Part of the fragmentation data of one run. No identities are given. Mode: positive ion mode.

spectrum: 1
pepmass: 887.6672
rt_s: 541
mzs: [81.032, 115.075, 117.095, 133.086, 175.132, 184.075, 301.141, 393.298, 413.268, 414.273, 415.275, 497.356, 511.363, 513.362, 885.644]
intensities: [3, 3, 2, 2, 2, 13, 2, 2, 100, 24, 5, 3, 5, 6, 3]

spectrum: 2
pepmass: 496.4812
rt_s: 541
mzs: [83.086, 104.984, 118.998, 121.015, 122.015, 122.994, 123.013, 137.010, 138.011, 139.005, 153.005, 155.021, 171.015, 203.091, 205.110, 221.103, 223.121, 237.222, 239.115, 254.251, 373.297, 391.309]
intensities: [3, 4, 6, 100, 11, 4, 6, 74, 7, 5, 41, 11, 23, 4, 14, 8, 7, 7, 9, 12, 6, 8]

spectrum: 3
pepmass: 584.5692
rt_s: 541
mzs: [77.006, 99.062, 137.010, 153.004, 177.127, 280.302, 281.304, 295.283, 298.313, 299.316, 311.279, 317.214, 340.322, 558.031, 566.557, 567.545, 581.417, 581.569, 582.412, 582.481, 582.572, 584.564]
intensities: [10, 11, 9, 13, 10, 100, 17, 8, 73, 12, 8, 8, 14, 8, 14, 9, 28, 22, 18, 11, 22, 30]

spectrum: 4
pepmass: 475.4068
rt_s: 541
mzs: [118.999, 121.015, 122.016, 123.011, 137.010, 138.010, 139.007, 153.005, 154.005, 155.020, 156.021, 171.015, 172.016, 173.013, 203.095, 205.109, 221.105, 223.120, 239.116, 391.308, 472.373, 473.394]
intensities: [8, 100, 15, 7, 80, 17, 11, 38, 8, 15, 3, 19, 7, 4, 4, 8, 5, 7, 5, 5, 3, 5]

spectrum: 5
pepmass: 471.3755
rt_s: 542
mzs: [118.999, 121.015, 134.994, 137.010, 138.010, 139.008, 151.025, 153.005, 154.007, 155.020, 171.016, 172.015, 173.045, 175.060, 203.094, 205.111, 221.104, 222.105, 223.121, 239.114, 453.357, 471.369]
intensities: [24, 52, 10, 100, 11, 6, 4, 65, 9, 18, 38, 6, 5, 4, 5, 6, 16, 4, 4, 16, 4, 9]

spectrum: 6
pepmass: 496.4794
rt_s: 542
mzs: [81.071, 95.087, 118.999, 121.015, 122.016, 123.011, 137.010, 138.010, 139.006, 153.005, 154.004, 155.018, 171.016, 173.010, 205.109, 221.106, 223.121, 237.223, 239.116, 254.250, 391.303, 475.401]
intensities: [4, 4, 6, 100, 11, 5, 52, 6, 3, 29, 3, 9, 18, 3, 11, 5, 10, 3, 3, 12, 5, 4]

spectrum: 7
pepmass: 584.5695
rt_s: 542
mzs: [75.028, 95.086, 97.102, 109.102, 111.118, 123.117, 266.289, 280.302, 281.304, 298.311, 316.327, 331.227, 566.545, 567.416, 567.566, 581.365, 581.412, 581.453, 581.571, 582.406, 582.447, 582.569]
intensities: [13, 12, 11, 12, 13, 10, 11, 100, 25, 96, 11, 12, 19, 12, 11, 13, 22, 24, 13, 20, 11, 12]

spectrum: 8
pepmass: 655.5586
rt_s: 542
mzs: [95.087, 137.010, 145.064, 149.046, 153.006, 155.022, 171.016, 172.016, 184.075, 325.254, 389.290, 407.303, 408.307, 409.301, 635.524, 636.518, 637.539, 638.546, 639.535, 652.524, 653.415, 653.463]
intensities: [22, 79, 16, 22, 59, 17, 54, 16, 53, 19, 35, 100, 17, 16, 46, 16, 86, 41, 20, 24, 26, 49]

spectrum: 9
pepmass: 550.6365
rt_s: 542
mzs: [95.086, 97.104, 109.099, 123.118, 137.131, 219.212, 237.223, 249.189, 266.250, 282.281, 283.266, 284.268, 294.245, 294.274, 296.289, 312.250, 385.266, 547.429, 547.462, 548.421, 548.474, 550.630]
intensities: [4, 3, 3, 3, 3, 2, 8, 2, 10, 3, 13, 2, 4, 2, 2, 5, 2, 4, 5, 3, 3, 100]

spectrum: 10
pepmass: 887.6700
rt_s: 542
mzs: [101.060, 115.078, 117.093, 133.088, 175.135, 184.075, 185.079, 186.127, 393.297, 413.267, 414.270, 415.271, 415.306, 417.334, 497.363, 511.369, 512.372, 513.366, 514.370, 515.399, 884.587, 885.608]
intensities: [5, 4, 12, 3, 6, 45, 4, 4, 5, 100, 30, 4, 3, 3, 5, 10, 3, 7, 5, 3, 5, 5]

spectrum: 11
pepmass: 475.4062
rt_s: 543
mzs: [118.999, 121.015, 122.015, 123.011, 137.009, 138.010, 139.008, 153.005, 154.005, 155.004, 155.020, 156.020, 171.016, 172.017, 173.010, 179.004, 205.109, 221.104, 223.120, 239.114, 391.306, 473.371]
intensities: [11, 100, 14, 8, 70, 13, 9, 41, 9, 6, 11, 3, 18, 5, 4, 4, 12, 4, 4, 5, 3, 4]

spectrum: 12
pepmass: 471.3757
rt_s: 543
mzs: [104.983, 118.999, 121.015, 122.015, 134.994, 137.010, 138.010, 139.006, 153.005, 154.005, 155.019, 171.016, 172.016, 203.092, 205.108, 221.104, 223.118, 239.114, 240.116, 391.306, 453.358, 471.370]
intensities: [3, 16, 52, 3, 12, 100, 9, 6, 60, 6, 15, 33, 4, 5, 4, 14, 4, 16, 3, 3, 4, 9]

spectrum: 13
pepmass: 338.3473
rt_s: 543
mzs: [69.070, 79.053, 81.071, 83.086, 93.071, 95.087, 97.066, 97.102, 98.105, 100.077, 102.093, 107.087, 109.101, 111.082, 111.116, 114.093, 121.102, 125.097, 128.108, 135.117, 149.133, 153.131]
intensities: [75, 23, 72, 95, 87, 80, 69, 100, 24, 35, 36, 53, 45, 23, 24, 25, 62, 30, 48, 68, 52, 24]

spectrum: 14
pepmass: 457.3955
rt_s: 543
mzs: [104.983, 118.999, 121.015, 122.015, 123.011, 137.010, 138.009, 138.130, 139.006, 153.004, 154.006, 155.001, 155.021, 171.015, 172.016, 173.010, 205.110, 223.120]
intensities: [5, 11, 100, 10, 6, 59, 9, 2, 6, 29, 2, 2, 10, 19, 2, 2, 8, 3]

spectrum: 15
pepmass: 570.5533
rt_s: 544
mzs: [83.087, 95.086, 97.102, 109.102, 137.011, 251.239, 264.274, 266.286, 267.290, 280.304, 281.305, 284.296, 285.301, 298.314, 302.310, 308.259, 326.304, 534.522, 552.534, 553.541, 568.400, 570.547]
intensities: [8, 7, 5, 4, 4, 4, 4, 99, 21, 22, 6, 100, 22, 17, 7, 4, 4, 6, 13, 6, 6, 19]

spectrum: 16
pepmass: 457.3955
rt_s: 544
mzs: [104.983, 118.999, 121.015, 122.015, 122.996, 123.012, 137.010, 138.009, 139.008, 153.005, 154.004, 155.020, 171.015, 172.015, 205.108, 221.106, 223.121, 239.115]
intensities: [3, 13, 100, 12, 3, 8, 61, 8, 5, 26, 4, 12, 15, 3, 8, 3, 3, 2]

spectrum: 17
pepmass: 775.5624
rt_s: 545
mzs: [89.060, 101.061, 115.076, 117.092, 133.087, 175.135, 177.115, 184.075, 185.116, 186.126, 215.149, 233.178, 758.567, 771.513, 771.665, 772.017, 772.536, 772.680, 773.542, 773.579, 773.646, 775.564]
intensities: [9, 10, 13, 28, 12, 30, 12, 100, 9, 10, 8, 18, 12, 9, 7, 16, 18, 9, 11, 11, 10, 32]

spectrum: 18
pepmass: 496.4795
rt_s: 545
mzs: [81.071, 83.087, 118.999, 121.015, 122.015, 137.010, 138.009, 139.006, 153.005, 155.021, 171.016, 205.110, 221.104, 223.120, 237.224, 239.115, 254.251, 268.266, 373.294, 391.309, 457.398, 475.398]
intensities: [3, 3, 7, 100, 8, 54, 4, 4, 23, 8, 10, 10, 6, 8, 4, 5, 10, 3, 7, 9, 5, 6]

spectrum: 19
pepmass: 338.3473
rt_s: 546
mzs: [67.055, 69.071, 71.086, 79.055, 81.071, 83.086, 86.061, 93.071, 95.087, 97.066, 97.102, 100.077, 107.087, 109.102, 111.082, 111.118, 114.093, 121.103, 125.097, 128.108, 135.118, 149.134]
intensities: [23, 83, 18, 37, 51, 100, 25, 60, 70, 47, 84, 53, 58, 40, 42, 21, 36, 52, 24, 17, 53, 25]

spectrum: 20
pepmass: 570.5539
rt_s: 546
mzs: [83.086, 95.087, 97.101, 123.118, 251.241, 255.267, 266.286, 267.288, 280.264, 280.302, 281.306, 284.297, 285.302, 298.313, 299.314, 302.308, 326.309, 534.530, 552.535, 553.540, 567.392, 568.387]
intensities: [4, 5, 5, 3, 4, 3, 100, 18, 5, 20, 3, 86, 15, 17, 5, 8, 5, 5, 17, 7, 5, 4]

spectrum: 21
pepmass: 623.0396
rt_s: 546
mzs: [137.008, 184.076, 185.077, 264.270, 287.949, 331.958, 345.200, 351.960, 393.971, 413.982, 415.984, 455.992, 457.980, 475.993, 477.991, 478.993, 540.007, 541.013, 558.017, 621.448, 623.033]
intensities: [4, 22, 5, 6, 3, 4, 4, 3, 10, 4, 5, 9, 5, 9, 20, 4, 66, 9, 19, 5, 100]

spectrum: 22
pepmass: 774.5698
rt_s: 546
mzs: [101.060, 115.076, 117.092, 133.085, 175.134, 177.113, 184.075, 186.126, 233.175, 244.166, 273.186, 439.303, 770.677, 771.004, 771.519, 771.607, 771.677, 772.018, 772.536, 772.608, 773.022, 774.566]
intensities: [6, 9, 29, 10, 30, 10, 100, 14, 12, 7, 6, 7, 20, 8, 30, 7, 13, 21, 26, 11, 10, 68]

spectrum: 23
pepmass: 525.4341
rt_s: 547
mzs: [69.046, 121.015, 137.009, 153.005, 271.132, 272.134, 439.318, 440.321, 507.418, 508.420, 509.404, 510.403, 511.397, 522.595, 523.601, 525.428]
intensities: [3, 11, 7, 3, 13, 2, 11, 3, 100, 49, 24, 9, 2, 5, 3, 81]

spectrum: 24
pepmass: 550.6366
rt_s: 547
mzs: [109.103, 123.117, 137.057, 137.133, 195.097, 209.076, 210.994, 223.066, 237.220, 266.250, 283.262, 284.303, 294.246, 294.282, 298.347, 312.258, 355.070, 547.421, 547.460, 548.405, 548.470, 550.630]
intensities: [3, 2, 2, 3, 2, 2, 1, 2, 4, 7, 12, 2, 3, 2, 3, 1, 2, 6, 5, 2, 4, 100]

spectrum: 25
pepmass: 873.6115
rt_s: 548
mzs: [117.092, 133.089, 175.135, 177.113, 184.075, 215.148, 233.178, 265.167, 291.220, 338.345, 475.402, 511.367, 532.471, 539.389, 870.606, 870.664, 870.712, 871.130, 871.488, 871.617, 871.727, 873.604]
intensities: [17, 20, 20, 20, 22, 13, 20, 15, 17, 48, 25, 24, 32, 18, 16, 16, 13, 12, 13, 23, 15, 100]

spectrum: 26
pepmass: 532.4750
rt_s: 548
mzs: [97.104, 109.104, 121.015, 123.044, 137.010, 153.006, 171.017, 179.001, 194.998, 196.977, 269.284, 290.210, 303.234, 317.209, 391.307, 475.400, 511.412, 513.396, 529.384, 529.447, 530.427, 532.471]
intensities: [10, 8, 18, 12, 33, 12, 9, 31, 30, 18, 13, 8, 8, 7, 10, 10, 9, 9, 18, 23, 27, 100]

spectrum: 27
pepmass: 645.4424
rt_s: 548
mzs: [117.092, 121.014, 137.010, 145.063, 179.003, 184.075, 194.998, 213.009, 262.255, 263.095, 264.271, 281.105, 312.326, 339.230, 340.232, 341.229, 391.310, 483.320, 485.322, 642.470, 643.455, 643.501]
intensities: [4, 9, 6, 3, 4, 20, 6, 3, 7, 3, 4, 4, 6, 100, 34, 8, 6, 3, 3, 7, 7, 8]

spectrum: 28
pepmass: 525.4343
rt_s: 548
mzs: [69.046, 121.015, 137.010, 153.004, 171.014, 271.131, 272.134, 439.318, 440.322, 507.418, 508.421, 509.407, 510.403, 511.399, 522.598, 523.601, 525.428]
intensities: [3, 9, 7, 3, 2, 17, 4, 10, 4, 100, 40, 27, 11, 4, 3, 3, 81]

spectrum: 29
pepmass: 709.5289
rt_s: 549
mzs: [89.061, 101.061, 117.092, 133.088, 153.004, 175.135, 184.075, 705.958, 706.482, 706.591, 707.171, 707.507, 707.586, 709.519]
intensities: [3, 2, 6, 3, 3, 3, 16, 2, 5, 3, 23, 100, 4, 97]

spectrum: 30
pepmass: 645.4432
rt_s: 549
mzs: [117.093, 121.015, 179.000, 184.075, 194.997, 262.257, 264.270, 281.107, 312.328, 338.345, 339.230, 340.232, 341.232, 391.315, 483.332, 485.325, 587.429, 642.503, 643.459, 643.529, 643.584, 645.438]
intensities: [3, 3, 4, 14, 2, 6, 6, 3, 7, 3, 100, 31, 8, 2, 3, 2, 3, 3, 8, 5, 4, 24]

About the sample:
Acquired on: maXis
Sample: run type: blank
Data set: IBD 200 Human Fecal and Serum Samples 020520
